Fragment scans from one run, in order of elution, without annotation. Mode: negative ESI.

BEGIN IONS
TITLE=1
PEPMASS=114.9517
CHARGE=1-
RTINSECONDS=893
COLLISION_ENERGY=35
41.0030 5
41.9982 5
44.9978 15
47.0020 18
68.9954 16
97.9308 63
102.8936 5
114.9510 100
END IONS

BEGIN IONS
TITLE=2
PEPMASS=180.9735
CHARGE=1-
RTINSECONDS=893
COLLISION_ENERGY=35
44.9977 100
49.0035 44
68.9953 4
90.9038 9
92.9194 38
92.9933 83
112.9851 4
136.9829 29
END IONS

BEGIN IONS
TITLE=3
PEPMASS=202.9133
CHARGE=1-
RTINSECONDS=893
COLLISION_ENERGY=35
44.9978 43
47.0626 25
75.0047 100
116.9272 28
158.8221 31
END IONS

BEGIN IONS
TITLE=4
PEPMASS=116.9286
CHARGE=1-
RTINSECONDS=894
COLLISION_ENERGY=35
73.0290 6
99.9252 100
116.9279 56
END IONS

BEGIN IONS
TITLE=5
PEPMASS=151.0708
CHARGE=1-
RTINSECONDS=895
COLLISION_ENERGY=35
46.0618 6
86.0508 35
88.0665 100
88.9876 9
91.0177 7
92.0265 11
106.0770 65
115.8926 6
151.0704 8
END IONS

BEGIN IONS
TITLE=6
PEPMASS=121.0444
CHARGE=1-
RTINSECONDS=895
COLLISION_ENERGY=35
75.0084 12
77.0541 100
78.1102 5
92.0263 10
121.0439 9
END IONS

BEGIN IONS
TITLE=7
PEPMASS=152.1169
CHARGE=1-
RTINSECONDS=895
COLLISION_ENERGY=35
46.0020 76
50.0770 70
51.0286 66
77.0624 71
77.9111 79
100.1058 100
END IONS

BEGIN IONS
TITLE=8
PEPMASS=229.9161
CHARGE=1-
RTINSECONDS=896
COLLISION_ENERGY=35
51.7572 37
68.2661 45
78.1892 51
89.6543 43
99.7633 49
102.0677 44
102.0717 49
171.6407 47
178.2982 100
206.6049 45
207.5187 45
END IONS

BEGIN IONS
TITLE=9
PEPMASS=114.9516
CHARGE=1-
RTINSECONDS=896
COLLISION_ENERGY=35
41.0731 45
43.9251 42
45.7810 42
50.7277 48
61.3114 45
81.1153 49
82.8108 42
94.7157 43
103.2887 54
114.9513 100
END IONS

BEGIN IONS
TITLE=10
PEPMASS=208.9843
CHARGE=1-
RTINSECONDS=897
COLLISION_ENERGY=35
44.9978 49
92.9952 100
104.8873 35
142.9918 54
172.1091 28
196.8000 26
198.1103 29
END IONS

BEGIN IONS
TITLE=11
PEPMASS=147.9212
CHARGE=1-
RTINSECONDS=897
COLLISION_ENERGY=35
44.9650 88
45.6203 85
53.4522 78
53.9935 87
58.2017 89
64.8449 100
77.5410 87
138.8583 93
143.5860 85
END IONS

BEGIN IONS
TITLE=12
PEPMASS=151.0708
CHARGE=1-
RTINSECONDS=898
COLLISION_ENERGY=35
86.0509 33
88.0665 100
92.0116 16
92.0264 38
106.0769 52
151.0706 21
END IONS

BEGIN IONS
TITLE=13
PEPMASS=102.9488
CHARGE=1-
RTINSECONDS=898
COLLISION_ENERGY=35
41.0029 45
44.9978 86
51.9960 29
57.0341 99
59.0134 100
75.0576 33
END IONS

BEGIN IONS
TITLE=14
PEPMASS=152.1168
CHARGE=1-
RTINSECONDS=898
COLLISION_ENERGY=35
41.0665 76
42.0650 100
43.9688 81
61.9204 71
70.0562 77
END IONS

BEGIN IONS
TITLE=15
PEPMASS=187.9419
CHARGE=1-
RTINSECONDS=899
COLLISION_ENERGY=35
44.9978 64
49.0972 39
50.7275 45
50.7287 63
50.8424 45
52.8231 39
53.7770 43
56.6321 41
59.4791 44
62.0025 42
63.7457 49
67.4917 47
106.5905 39
150.5035 46
164.7372 53
178.2915 74
178.3007 100
END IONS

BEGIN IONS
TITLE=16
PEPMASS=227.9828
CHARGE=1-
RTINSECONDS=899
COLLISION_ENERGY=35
43.6981 25
44.6108 28
45.3337 29
45.6046 28
48.3937 31
49.9120 30
58.2927 30
60.5281 30
62.4165 35
83.9305 70
85.8088 30
92.3796 40
170.4762 31
174.5934 30
178.2969 100
207.3584 31
END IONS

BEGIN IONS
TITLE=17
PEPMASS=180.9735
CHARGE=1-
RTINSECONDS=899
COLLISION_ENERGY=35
44.9977 100
49.0036 69
71.9301 33
92.9196 47
92.9932 85
155.1671 31
END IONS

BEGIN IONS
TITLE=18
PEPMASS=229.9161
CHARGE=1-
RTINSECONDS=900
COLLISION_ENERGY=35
43.0435 33
57.4879 32
62.1538 30
63.6384 30
63.6875 31
65.8747 29
69.7836 35
71.7011 30
72.4981 29
92.7287 37
95.0595 31
97.6718 30
178.2985 100
195.6376 35
211.1549 31
228.4132 37
END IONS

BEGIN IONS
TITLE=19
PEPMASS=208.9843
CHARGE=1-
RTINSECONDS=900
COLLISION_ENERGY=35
43.9751 29
44.9978 65
52.9104 30
54.9398 30
57.9210 31
59.0509 27
61.9840 31
88.9083 32
92.9952 100
124.9831 33
142.9916 55
159.8294 41
END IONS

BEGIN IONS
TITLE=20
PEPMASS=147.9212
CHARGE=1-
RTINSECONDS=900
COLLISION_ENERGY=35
43.7163 79
45.3343 92
49.5622 82
58.5339 85
68.1091 86
76.0873 91
90.0018 87
112.0420 87
128.4016 100
129.7129 80
138.2794 84
END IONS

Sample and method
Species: Homo sapiens
Mass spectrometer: Thermo Orbitrap Fusion Lumos Tribrid
Study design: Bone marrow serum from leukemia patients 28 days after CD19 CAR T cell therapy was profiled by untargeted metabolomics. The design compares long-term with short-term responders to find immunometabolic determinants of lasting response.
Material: bone marrow serum
Treatment: CD19 CAR T cell therapy
Time: day 28 after CAR T infusion
Clinical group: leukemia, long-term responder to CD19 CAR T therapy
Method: reversed-phase negative
Data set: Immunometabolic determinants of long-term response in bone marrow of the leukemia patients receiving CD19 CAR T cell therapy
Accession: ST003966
